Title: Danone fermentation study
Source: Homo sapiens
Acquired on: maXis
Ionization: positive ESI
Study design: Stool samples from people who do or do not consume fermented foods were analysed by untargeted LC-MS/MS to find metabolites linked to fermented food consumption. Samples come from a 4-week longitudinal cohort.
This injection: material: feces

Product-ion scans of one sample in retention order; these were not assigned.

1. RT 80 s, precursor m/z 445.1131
[105.0341, 7] [123.0413, 5] [139.0367, 14] [149.1341, 5] [163.0364, 6]
[197.0186, 5] [233.0785, 28] [233.9905, 5] [234.0778, 5] [269.0258, 6]
[283.0377, 5] [285.0399, 6] [291.0830, 7] [292.0882, 5] [294.9850, 7]
[300.8817, 5] [337.1187, 12] [339.1122, 5] [347.0484, 5] [352.0122, 6]
[352.9995, 13] [356.0891, 7] [373.0055, 6] [375.1216, 6] [383.7028, 6]
[416.8501, 5] [443.0720, 9] [445.1098, 100]

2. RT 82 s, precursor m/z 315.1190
[105.0337, 14] [149.0600, 100] [150.0624, 10]

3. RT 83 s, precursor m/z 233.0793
[83.0510, 3] [102.0542, 6] [105.0315, 16] [149.0144, 3] [163.0784, 2]
[178.9844, 4] [180.0932, 2] [187.9958, 3] [192.0727, 2] [203.9398, 2]
[204.9704, 3] [207.0637, 3] [209.0646, 11] [210.0647, 3] [213.1916, 6]
[214.1102, 2] [215.0268, 3] [223.0437, 2] [233.0767, 100]

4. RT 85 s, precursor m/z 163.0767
[74.9458, 6] [105.0346, 34] [113.9572, 6] [116.9671, 8] [139.0539, 8]
[146.9357, 9] [163.0759, 100]

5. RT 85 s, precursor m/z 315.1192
[105.0328, 13] [149.0596, 100] [150.0614, 17]

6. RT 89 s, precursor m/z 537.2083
[149.0594, 3] [194.9909, 4] [223.0905, 6] [225.1094, 13] [291.0939, 6]
[324.0341, 5] [329.0337, 3] [337.1051, 100] [338.1079, 28] [339.1153, 6]
[365.1382, 5] [369.0582, 3] [397.9490, 4]

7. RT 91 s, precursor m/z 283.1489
[77.0418, 9] [99.0456, 6] [127.0014, 8] [144.9921, 5] [149.0595, 6]
[171.0902, 8] [202.1034, 9] [205.0863, 10] [207.0183, 5] [215.0453, 13]
[218.0649, 11] [223.0929, 7] [225.0148, 6] [227.0578, 11] [239.0337, 6]
[242.9221, 7] [242.9446, 10] [247.2430, 8] [257.0687, 10] [258.0558, 8]
[261.0323, 7] [281.1027, 5] [283.1506, 100]

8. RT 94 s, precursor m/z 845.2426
[80.9457, 8] [123.0444, 21] [139.0385, 59] [140.0408, 12] [175.7873, 11]
[206.9932, 10] [278.0946, 9] [291.0527, 9] [291.0864, 100] [292.0577, 18]
[292.0910, 52] [343.8951, 8] [347.0502, 8] [362.1248, 12] [370.7040, 10]
[382.0905, 12] [423.1304, 20] [424.1187, 13] [462.0506, 10] [469.9653, 9]
[479.0874, 11] [496.9868, 8] [514.9019, 8] [533.1658, 10] [534.1227, 8]
[561.6354, 9] [703.0901, 8] [808.0079, 17]

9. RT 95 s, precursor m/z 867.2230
[139.0414, 8] [140.0451, 10] [149.0610, 5] [178.8515, 7] [253.0327, 5]
[270.9795, 5] [283.0397, 8] [291.0872, 12] [292.0896, 5] [305.1106, 5]
[317.0125, 5] [332.8232, 6] [346.9509, 6] [376.8840, 5] [391.9706, 6]
[404.9648, 6] [423.1293, 12] [440.0788, 7] [445.1116, 100] [446.1163, 23]
[475.0633, 5] [479.0968, 6] [595.1637, 7] [638.0852, 5] [659.1588, 6]
[734.3994, 6] [777.0004, 6] [826.6290, 5]

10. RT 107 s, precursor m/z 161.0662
[97.9701, 6] [113.9567, 8] [131.0015, 8] [132.0118, 13] [139.0540, 18]
[143.0705, 37] [147.0536, 13] [148.0571, 7] [149.0484, 11] [161.0672, 100]

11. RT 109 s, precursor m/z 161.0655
[97.9673, 5] [107.0472, 6] [118.9404, 5] [118.9992, 10] [122.0437, 6]
[126.0415, 11] [127.0378, 7] [139.0554, 14] [141.0854, 7] [141.9545, 7]
[143.0083, 10] [143.0544, 6] [143.0704, 6] [147.0389, 9] [148.0573, 5]
[157.0151, 7] [161.0658, 100]

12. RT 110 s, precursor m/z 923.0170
[175.9896, 5] [227.9277, 5] [245.9390, 6] [246.9204, 4] [247.9307, 17]
[250.9116, 11] [319.9315, 4] [321.9284, 14] [339.9396, 5] [341.9374, 7]
[342.9295, 4] [433.9478, 6] [451.9540, 8] [453.9475, 14] [454.9405, 4]
[545.9614, 7] [563.9666, 8] [565.9644, 26] [566.9397, 5] [657.9650, 11]
[675.9766, 7] [677.9758, 40] [678.9897, 8] [789.8635, 4] [789.9908, 56]
[791.0005, 13] [808.0092, 4] [923.0096, 100]

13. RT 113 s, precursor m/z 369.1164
[125.0658, 8] [137.0535, 19] [146.9958, 6] [151.0103, 6] [157.0130, 8]
[178.0749, 8] [181.0622, 7] [185.0789, 6] [190.1589, 8] [198.1182, 9]
[203.0606, 11] [206.0568, 10] [210.0456, 13] [210.9027, 6] [211.1050, 7]
[237.1108, 6] [237.9853, 7] [252.0484, 7] [265.0701, 7] [275.0800, 7]
[276.0258, 7] [285.0645, 9] [287.1176, 6] [322.1238, 6] [337.6774, 11]
[367.1455, 26] [367.1855, 8] [369.1200, 100]

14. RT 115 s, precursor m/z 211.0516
[105.0340, 65] [106.0368, 9] [107.0456, 8] [111.9997, 10] [147.0482, 10]
[149.0589, 100] [150.0658, 21] [155.0689, 7] [169.0997, 9] [169.1198, 7]
[170.0313, 9] [188.1250, 9] [195.0710, 10] [196.1245, 7] [197.9523, 5]

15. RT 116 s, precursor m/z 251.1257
[118.0604, 2] [120.9660, 2] [145.0176, 2] [156.9990, 3] [178.0483, 6]
[181.0490, 2] [182.0522, 3] [187.0434, 2] [192.0181, 3] [205.9929, 2]
[206.1128, 5] [206.9929, 2] [207.0489, 2] [211.0928, 2] [227.1284, 2]
[236.9499, 3] [238.0793, 2] [239.1096, 5] [240.9770, 2] [251.1272, 100]

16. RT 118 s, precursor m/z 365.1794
[111.0463, 7] [164.1739, 9] [167.0566, 6] [196.0822, 9] [197.0917, 11]
[200.0315, 7] [200.1198, 9] [201.0282, 7] [237.0338, 9] [249.0597, 8]
[250.0900, 6] [253.0659, 7] [261.0622, 6] [265.0823, 10] [267.0529, 8]
[275.1405, 8] [285.0515, 10] [290.0670, 9] [312.0971, 7] [319.0784, 7]
[326.0602, 9] [330.2186, 7] [332.2080, 7] [334.0500, 9] [345.1618, 9]
[347.1708, 44] [349.1778, 8] [365.1743, 100]

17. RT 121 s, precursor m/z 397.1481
[167.0736, 9] [170.0892, 4] [181.0613, 4] [201.0674, 4] [201.0818, 5]
[209.0484, 5] [209.0738, 14] [223.0490, 7] [227.0916, 4] [233.0785, 4]
[234.0845, 11] [235.1017, 4] [243.0179, 5] [250.0977, 9] [261.0629, 8]
[273.0649, 4] [286.9898, 4] [299.9639, 5] [309.0984, 6] [311.0331, 4]
[319.0548, 8] [372.1870, 5] [378.1692, 4] [380.1425, 8] [382.9548, 5]
[387.7036, 5] [395.1288, 7] [397.1490, 100]

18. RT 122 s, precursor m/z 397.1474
[91.0358, 7] [127.0432, 12] [145.0476, 7] [158.1192, 9] [167.0668, 12]
[179.0535, 6] [185.0791, 12] [195.0648, 7] [197.1286, 6] [198.0161, 6]
[199.0037, 6] [209.0776, 12] [216.0675, 8] [228.9761, 6] [234.0802, 8]
[267.0154, 7] [274.0493, 6] [296.1298, 6] [317.1076, 7] [331.6964, 7]
[337.1018, 12] [341.0158, 7] [348.1031, 7] [379.2420, 14] [383.0832, 7]
[389.0817, 6] [395.1844, 6] [397.1472, 100]

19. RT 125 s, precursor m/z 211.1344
[83.0765, 5] [89.0569, 6] [93.0755, 7] [95.0484, 6] [99.0436, 12]
[105.0323, 46] [109.0636, 5] [119.0465, 6] [135.0816, 17] [137.0206, 5]
[149.0573, 100] [150.0883, 5] [153.0871, 12] [164.0686, 6] [167.0625, 12]
[167.1360, 7] [169.1246, 18] [174.1700, 7] [175.1111, 6] [181.9594, 14]
[186.9642, 5] [187.0875, 5] [190.9489, 6] [193.0699, 5] [193.0886, 6]
[193.1148, 6] [193.1888, 6] [209.0632, 7]

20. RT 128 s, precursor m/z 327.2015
[89.0602, 97] [90.0630, 6] [107.0696, 4] [122.0597, 4] [133.0871, 76]
[134.0871, 5] [149.0630, 7] [177.1133, 41] [178.1189, 9] [179.1230, 4]
[195.1274, 4] [211.1165, 5] [221.1349, 9] [239.1423, 7] [241.1238, 4]
[255.0552, 5] [255.9801, 4] [256.0610, 5] [257.8900, 5] [264.0669, 5]
[267.0641, 4] [283.1460, 7] [283.1725, 10] [286.0981, 5] [309.0691, 4]
[325.1585, 10] [325.2054, 6] [327.1982, 100]

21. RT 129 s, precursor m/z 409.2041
[105.0314, 6] [116.0549, 6] [125.0217, 5] [139.0384, 6] [144.1026, 6]
[148.1090, 7] [149.0584, 12] [159.0041, 8] [172.0284, 7] [176.0683, 7]
[185.1027, 6] [196.8363, 6] [211.0953, 6] [223.0639, 7] [280.1252, 8]
[281.0972, 10] [285.0633, 7] [301.2035, 7] [310.0771, 7] [361.0064, 13]
[361.2625, 7] [365.1386, 11] [386.1160, 6] [389.0690, 9] [391.1977, 28]
[405.0055, 10] [407.1867, 10] [409.2061, 100]

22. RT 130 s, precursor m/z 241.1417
[84.0437, 5] [84.9628, 5] [105.0324, 5] [121.0264, 5] [123.0406, 6]
[135.0778, 5] [139.0739, 8] [147.0687, 7] [149.0951, 6] [161.1005, 5]
[163.1127, 6] [164.0757, 9] [171.0143, 6] [176.1385, 7] [177.9894, 7]
[179.1054, 10] [181.0735, 4] [187.1346, 6] [189.9203, 5] [194.0798, 5]
[197.0302, 6] [210.0390, 6] [217.0706, 7] [223.1011, 7] [223.1352, 8]
[234.9851, 6] [238.9803, 5] [241.1428, 100]

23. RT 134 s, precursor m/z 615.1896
[207.1400, 4] [297.1281, 3] [301.0729, 13] [337.0500, 5] [337.1047, 100]
[338.1070, 22] [339.1840, 5] [355.1913, 3] [409.1819, 4] [523.1386, 4]
[579.1487, 3] [597.1542, 3]

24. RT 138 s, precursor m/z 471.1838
[140.0457, 6] [140.9870, 10] [149.0573, 6] [155.0735, 10] [167.1172, 7]
[176.0895, 6] [179.0770, 7] [183.0433, 6] [189.0531, 11] [194.0495, 8]
[209.0837, 10] [215.1004, 10] [234.0913, 12] [243.0852, 7] [255.1203, 7]
[258.1071, 6] [259.0730, 7] [283.1422, 16] [290.0056, 6] [302.1364, 6]
[354.1534, 7] [369.1087, 8] [377.0668, 6] [409.0290, 11] [440.1774, 7]
[469.1360, 9] [469.1748, 13] [471.1800, 100]

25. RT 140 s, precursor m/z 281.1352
[92.0511, 7] [139.0404, 7] [145.0992, 8] [158.0088, 7] [159.0744, 7]
[165.0552, 8] [171.0817, 10] [172.9908, 9] [183.1696, 8] [185.0957, 7]
[196.0758, 9] [206.1278, 8] [207.0772, 10] [213.1313, 18] [221.0665, 7]
[227.0659, 7] [230.0695, 9] [235.1854, 7] [237.0119, 10] [240.8944, 11]
[251.1298, 8] [260.1695, 10] [262.1933, 13] [265.0104, 7] [265.1183, 7]
[265.1443, 21] [273.1259, 8] [281.1360, 100]

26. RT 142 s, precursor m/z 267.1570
[84.9589, 19] [95.0850, 6] [100.9895, 8] [105.0332, 7] [116.0764, 8]
[123.0061, 7] [167.0916, 10] [176.0340, 9] [179.0257, 8] [187.0272, 9]
[195.1030, 9] [197.0214, 7] [203.1446, 7] [205.1454, 11] [206.0928, 6]
[209.1153, 8] [215.0157, 7] [223.0714, 17] [231.0611, 10] [232.1430, 6]
[233.1136, 7] [245.0098, 8] [249.1024, 42] [249.1511, 7] [250.0551, 10]
[257.1265, 7] [263.1530, 8] [267.1594, 100]

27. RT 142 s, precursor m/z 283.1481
[94.0787, 4] [111.0038, 3] [129.1163, 4] [136.0450, 3] [149.0586, 3]
[155.0723, 3] [160.9405, 4] [182.0480, 4] [191.0401, 3] [204.1026, 3]
[209.1123, 3] [213.0744, 3] [217.0721, 3] [237.0503, 3] [242.0729, 3]
[246.1766, 3] [247.1206, 3] [258.9126, 4] [265.0650, 3] [265.1099, 4]
[265.1438, 29] [266.1492, 4] [267.2530, 3] [268.0758, 4] [268.9543, 3]
[277.0844, 4] [281.1362, 9] [283.1496, 100]

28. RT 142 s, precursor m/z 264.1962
[99.0512, 11] [133.0592, 9] [134.0695, 9] [143.1040, 7] [143.1580, 11]
[144.0504, 8] [146.1087, 11] [154.1273, 10] [155.0616, 15] [159.0823, 11]
[160.0882, 8] [166.0515, 9] [169.0856, 8] [172.0739, 16] [189.0802, 9]
[197.0172, 9] [200.0658, 8] [201.1261, 11] [209.1655, 8] [212.9845, 14]
[229.1107, 9] [232.0996, 9] [237.0665, 10] [246.1819, 46] [247.1303, 7]
[248.0922, 8] [262.1354, 8] [264.1979, 100]

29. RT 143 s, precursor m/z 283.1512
[99.0447, 3] [99.0784, 8] [105.0348, 6] [124.0719, 4] [145.0493, 3]
[153.0940, 4] [153.1787, 5] [154.0912, 4] [158.0933, 3] [177.0531, 4]
[183.0802, 4] [186.0685, 4] [192.0630, 5] [194.0382, 4] [198.1514, 6]
[202.9350, 4] [202.9990, 4] [205.0232, 3] [206.1202, 4] [221.1142, 5]
[225.0991, 4] [233.0724, 6] [239.1655, 5] [265.1425, 19] [266.1443, 3]
[268.0770, 3] [281.1355, 15] [283.1510, 100]

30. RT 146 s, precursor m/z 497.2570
[114.0658, 6] [137.0620, 13] [147.0851, 7] [149.0606, 13] [179.0735, 6]
[181.0516, 13] [197.0129, 7] [209.1120, 6] [226.0664, 6] [232.0910, 5]
[245.0677, 6] [271.0743, 7] [271.1017, 19] [273.1112, 11] [297.1322, 6]
[321.1158, 7] [324.6993, 7] [329.1134, 8] [329.8906, 7] [337.1028, 7]
[342.2411, 6] [350.9081, 6] [365.1456, 6] [386.0652, 5] [453.1986, 22]
[479.2392, 22] [480.2606, 14] [497.2579, 100]
